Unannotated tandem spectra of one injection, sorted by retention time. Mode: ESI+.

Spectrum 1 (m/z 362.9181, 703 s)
intense (20-100%): 158.9654	159.9647	178.1335	226.9519	230.0595	240.0553
moderate (5-20%): 90.9796	177.1255	186.1207	233.1536	235.1331	245.1464	268.8093	319.1206	332.1927	361.2394

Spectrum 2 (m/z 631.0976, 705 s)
intense (20-100%): 226.9531
moderate (5-20%): 90.9760	158.9649	177.0857	200.9505	201.0511	202.0173	208.1419	209.0847	216.9180	218.9184	227.9578	228.9546	251.0930	277.1443	277.1774	285.1327	294.9324	305.1656	319.1879	340.9109	357.1506	362.9248	411.2136	420.8706	425.0536	425.1439	426.9267	430.9186	435.3068	447.9032	489.8755	495.8224	557.5275	628.3957	629.5387

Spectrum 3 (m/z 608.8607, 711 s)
intense (20-100%): 200.9519	226.9514	270.9761	336.9273	404.9157
moderate (5-20%): 158.9608	227.9597	228.9645	235.1277	240.0912	242.9335	249.1111	250.1550	265.9632	268.9537	269.9370	298.1363	301.2025	337.9276	338.9617	339.0920	354.3328	354.8987	356.0807	404.9985	430.9132	443.9251	447.9144	472.9117	474.2088	498.9006	510.9159	539.2424	540.9028	606.4033	606.5895

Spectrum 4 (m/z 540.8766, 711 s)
intense (20-100%): 200.9518	226.9529
moderate (5-20%): 129.9846	132.9718	135.0019	150.1258	158.9660	197.9776	247.8938	265.1421	265.9618	268.9471	298.9134	299.1234	311.2496	367.2111	375.9386	385.1785	386.3316	394.3250	476.3304	483.2617	496.1832	524.4001	532.7412	538.6048	539.2424	539.2886
faint (0-5%): 271.0531	538.4108

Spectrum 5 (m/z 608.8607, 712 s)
intense (20-100%): 200.9502	226.9519	270.9771	336.9282	404.9134
moderate (5-20%): 134.0173	158.9645	201.9491	221.1531	239.9697	240.8986	242.9261	253.1023	265.9574	268.9727	294.9381	310.9321	337.9259	353.2528	362.9357	406.9520	426.1163	427.9588	430.9073	433.9328	447.9131	471.3417	476.8797	498.8974	514.8930	529.8209	567.4290	576.8593	589.8228	602.8267	605.8856

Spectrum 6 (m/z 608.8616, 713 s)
intense (20-100%): 158.9603	200.9530	226.9526	265.9622	336.9274
moderate (5-20%): 140.9566	169.0478	173.0195	197.9731	200.8641	201.9543	202.9625	227.9761	228.9565	235.1320	242.9162	245.1235	265.0947	268.1624	270.9760	309.9145	310.2229	310.8226	315.2274	340.9795	362.9154	375.2107	382.0456	403.0244	413.3457	427.3940	430.9221	447.3205	450.9857	571.2362	607.3323

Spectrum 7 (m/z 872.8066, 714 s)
intense (20-100%): 226.9514	294.9424	838.8217
moderate (5-20%): 158.9639	211.0772	318.9165	362.9214	363.9284	399.2378	419.3271	430.9107	472.9060	474.9293	498.9062	499.9059	530.8409	530.8876	533.4035	541.8943	556.8536	565.8076	566.8850	568.9031	583.0790	598.8409	599.8738	605.8940	608.8880	632.5209	665.8790	673.8835	722.7545	733.9746	734.5247	770.8325	844.7749

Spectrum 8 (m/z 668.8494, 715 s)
intense (20-100%): 158.9609	226.9506	270.9787	294.9358	362.9218
moderate (5-20%): 123.0447	129.9858	175.9452	200.9515	219.1091	227.9638	242.9252	265.9613	283.2659	296.2125	296.9837	311.2885	331.0022	336.9249	366.9067	378.9085	394.8910	396.8946	434.8812	447.8992	464.8871	497.5764	498.8947	499.9053	535.0956	566.8789	567.0052	593.5047	598.3922	624.8505	666.6385

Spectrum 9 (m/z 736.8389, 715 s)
intense (20-100%): 158.9671	226.9507	227.0003	294.9388	362.9240	377.9716	430.9051	498.9031	530.8565	566.9042	634.8780	635.8731	702.8530
moderate (5-20%): 228.9534	268.9558	270.9754	277.1264	295.9420	365.9315	381.2963	393.2956	400.1643	447.9221	462.8842	464.9027	465.1989	466.9561	486.0659	489.3138	516.8712	528.9262	532.8882	570.8693	598.8694	600.8923	721.9085

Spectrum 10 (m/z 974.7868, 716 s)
intense (20-100%): 158.9655	226.9531	362.9274	430.9094	566.8855	634.8732	702.8528
moderate (5-20%): 139.1474	158.1313	161.0250	174.9353	295.9621	309.1504	312.2409	404.9314	431.9231	447.9046	469.9276	498.8997	499.8999	500.9731	501.9714	507.8609	524.3766	529.3787	531.0010	583.8804	634.3175	634.4729	635.8812	637.8963	703.8204	722.9293	728.5426	766.6079	839.7247

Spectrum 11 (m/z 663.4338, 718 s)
intense (20-100%): 226.9465	495.2658	551.3251	552.3303	607.3911	608.3854
moderate (5-20%): 129.9885	158.9615	160.0499	173.0199	200.9577	216.9265	217.1170	218.9154	223.0989	265.9629	279.1420	298.9118	311.9225	319.1127	320.8678	362.9258	420.8863	423.1676	435.2604	488.8665	492.5212	495.8571	496.2683	502.8659	545.5059	553.3508	605.8954	609.4030	629.3979	661.5121

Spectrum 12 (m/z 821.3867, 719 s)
intense (20-100%): 226.9497	685.4331	686.4339
moderate (5-20%): 135.0588	157.0899	158.9642	159.0897	161.1118	218.9156	242.9200	265.9711	294.9444	336.9280	404.8935	410.8622	412.8574	418.9290	422.8813	430.9062	431.3954	472.9117	502.8741	514.8779	553.3291	605.8908	621.8816	643.1027	673.9629	676.8231	685.3555	685.5493	687.4404	724.8018	746.6095	758.6319	818.5740

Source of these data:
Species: Acropora yongei
Mass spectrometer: maXis
Run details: material: coral tissue extract; method: C18 UPLC, positive ESI, maXis Q-TOF; extract: 70% methanol
Data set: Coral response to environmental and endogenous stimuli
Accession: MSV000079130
